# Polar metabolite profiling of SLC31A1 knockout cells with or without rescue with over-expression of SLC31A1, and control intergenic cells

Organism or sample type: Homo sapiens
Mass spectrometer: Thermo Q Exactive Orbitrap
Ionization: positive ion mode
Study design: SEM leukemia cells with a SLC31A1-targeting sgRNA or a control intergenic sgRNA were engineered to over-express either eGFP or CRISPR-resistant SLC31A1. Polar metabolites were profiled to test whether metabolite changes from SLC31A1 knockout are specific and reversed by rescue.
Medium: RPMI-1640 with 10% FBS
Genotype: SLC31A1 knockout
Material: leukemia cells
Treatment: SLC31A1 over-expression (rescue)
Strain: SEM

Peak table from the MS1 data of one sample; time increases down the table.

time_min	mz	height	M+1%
2.43	139.086	6.9e5	-
2.43	149.092	6.7e5	-
2.43	151.073	3.0e5	-
2.43	798.539	2.6e5	-
2.43	194.150	2.2e5	-
2.46	102.066	1.1e6	-
2.46	171.074	7.8e5	-
2.46	555.236	6.5e5	-
2.46	273.117	3.9e5	-
2.46	411.171	3.7e5	-
2.46	271.080	3.3e5	-
2.48	167.081	1.6e6	-
2.48	255.106	1.2e6	-
2.51	172.097	7.8e5	-
2.51	124.076	6.9e5	-
2.51	97.040	5.9e5	-
2.51	103.050	3.5e5	-
2.51	168.065	2.7e5	-
2.51	159.076	2.2e5	-
2.51	154.050	2.0e5	-
2.51	306.160	1.8e5	-
2.54	520.509	2.5e6	-
2.54	343.113	7.9e5	-
2.54	802.595	4.2e5	-
2.54	630.618	3.4e5	-
2.54	222.052	3.2e5	-
2.54	198.052	2.7e5	-
2.54	183.076	2.6e5	-
2.54	244.103	2.0e5	-
2.54	495.203	1.7e5	-
2.54	518.493	1.7e5	-
2.56	259.080	1.2e6	-
2.56	138.091	1.0e6	-
2.56	350.215	1.0e6	-
2.56	181.026	9.1e5	-
2.56	332.331	7.3e5	-
2.56	143.093	3.8e5	-
2.56	112.112	3.2e5	-
2.56	175.086	3.0e5	-
2.56	145.076	2.7e5	-
2.56	123.092	2.3e5	-
2.56	116.107	2.0e5	-
2.59	208.016	9.9e5	-
2.59	175.082	7.8e5	-
2.59	266.182	6.0e5	-
2.59	354.337	3.9e5	-
2.59	205.093	2.4e5	-
2.62	219.109	2.1e6	-
2.62	149.082	1.5e6	-
2.62	139.098	1.2e6	-
2.62	193.108	1.2e6	-
2.62	179.093	1.1e6	-
2.62	155.093	1.0e6	-
2.62	144.077	9.1e5	-
2.62	181.108	8.8e5	-
2.62	170.092	7.5e5	-
2.62	168.113	7.2e5	-
2.62	134.071	5.5e5	-
2.62	189.113	5.1e5	-
2.62	116.082	3.9e5	-
2.62	214.108	3.8e5	-
2.62	202.144	3.7e5	-
2.62	776.580	3.2e5	-
2.62	257.064	2.9e5	-
2.62	804.611	2.8e5	-
2.62	271.101	2.6e5	-
2.62	107.060	2.6e5	-
2.62	212.078	2.2e5	-
2.62	149.071	2.1e5	-
2.64	127.050	2.1e6	-
2.64	328.143	5.8e5	-
2.64	113.034	4.7e5	-
2.64	242.107	3.9e5	-
2.64	258.130	2.7e5	-
2.64	95.024	2.4e5	-
2.67	116.016	4.8e5	-
2.67	110.060	4.3e5	-
2.67	325.123	3.8e5	-
2.67	128.045	3.0e5	-
2.70	345.163	1.6e6	-
2.70	89.060	1.2e6	-
2.70	483.204	8.3e5	-
2.70	145.072	6.1e5	-
2.70	173.078	6.0e5	-
2.70	523.210	4.4e5	-
2.70	210.013	3.4e5	-
2.70	196.154	1.8e5	-
2.72	397.155	1.4e6	-
2.72	331.113	3.3e5	-
2.75	153.113	1.9e6	-
2.75	115.050	1.3e6	-
2.75	131.081	9.4e5	-
2.75	342.021	5.6e5	-
2.75	192.124	5.0e5	-
2.75	253.191	3.9e5	-
2.75	115.032	3.6e5	-
2.75	165.048	2.9e5	-
2.75	299.100	2.4e5	-
2.75	159.113	2.4e5	-
2.75	427.180	2.2e5	-
2.75	131.162	1.8e5	-
2.78	171.088	2.5e5	-
2.80	87.092	2.0e6	-
2.80	128.118	2.0e6	-
2.80	128.082	1.5e6	-
2.80	138.102	1.0e6	-
2.80	87.055	8.3e5	-
2.80	99.092	8.1e5	-
2.80	142.097	7.8e5	-
2.80	172.072	6.9e5	-
2.80	130.097	6.2e5	-
2.80	309.065	4.4e5	-
2.80	167.129	4.2e5	-
2.80	140.034	3.5e5	-
2.80	185.128	3.4e5	-
2.80	130.061	3.3e5	-
2.80	152.118	2.9e5	-
2.80	120.056	2.8e5	-
2.80	314.141	2.4e5	-
2.80	472.207	2.3e5	-
2.83	158.056	8.4e5	-
2.83	568.992	3.0e5	-
2.83	213.123	2.8e5	-
2.83	192.077	2.4e5	-
2.83	205.097	2.0e5	-
2.83	198.112	1.9e5	-
2.86	298.097	2.0e6	-
2.86	261.130	1.5e6	-
2.86	293.157	1.4e6	-
2.86	294.054	1.0e6	-
2.86	291.141	9.9e5	-
2.86	159.088	9.1e5	-
2.86	157.170	8.3e5	-
2.86	169.061	6.7e5	-
2.86	229.155	5.8e5	-
2.86	297.995	4.8e5	-
2.86	200.078	4.3e5	-
2.86	284.110	4.2e5	-
2.86	146.117	3.6e5	-
2.86	395.140	3.5e5	-
2.86	422.247	3.4e5	-
2.86	141.102	3.3e5	-
2.86	243.119	2.9e5	-
2.86	415.180	2.9e5	-
2.86	316.143	2.8e5	-
2.86	365.189	2.5e5	-
2.86	199.108	2.4e5	-
2.86	346.167	2.0e5	-
2.86	203.139	1.8e5	-
2.86	197.092	1.7e5	-
2.86	481.187	1.7e5	-
2.88	313.137	2.2e6	-
2.88	96.044	2.1e6	-
2.88	242.222	6.5e5	-
2.88	109.076	5.0e5	-
2.88	203.183	4.0e5	-
2.88	244.263	3.0e5	-
2.88	136.100	2.6e5	-
2.91	157.061	2.4e6	7
2.91	178.109	7.6e5	-
2.91	138.066	6.6e5	-
2.91	169.097	6.1e5	-
2.91	182.092	5.5e5	-
2.91	235.119	2.9e5	-
2.91	239.075	2.9e5	-
2.91	324.084	2.3e5	-
2.94	268.960	1.5e6	-
2.94	164.093	9.3e5	-
2.94	176.093	6.3e5	-
2.94	206.104	6.1e5	-
2.94	217.119	5.4e5	-
2.94	218.104	4.9e5	-
2.94	216.124	4.7e5	-
2.94	187.098	4.0e5	-
2.94	214.109	4.0e5	-
2.94	230.140	3.3e5	-
2.94	115.095	3.2e5	-
2.94	153.077	3.1e5	-
2.94	183.088	2.9e5	-
2.94	143.045	2.7e5	-
2.94	203.093	2.6e5	-
2.94	151.087	2.4e5	-
2.94	193.133	2.4e5	-
2.94	140.107	2.0e5	-
2.96	84.056	2.3e5	-
2.96	125.035	2.2e5	-
2.99	166.097	1.8e6	-
2.99	104.107	1.5e6	-
2.99	471.204	1.5e6	-
2.99	179.093	1.3e6	-
2.99	193.108	1.3e6	-
2.99	152.082	1.2e6	-
2.99	175.098	1.0e6	-
2.99	155.092	1.0e6	-
2.99	204.159	9.9e5	-
2.99	186.149	9.7e5	-
2.99	207.124	9.6e5	-
2.99	202.109	9.0e5	-
2.99	164.082	8.7e5	-
2.99	205.108	8.4e5	-
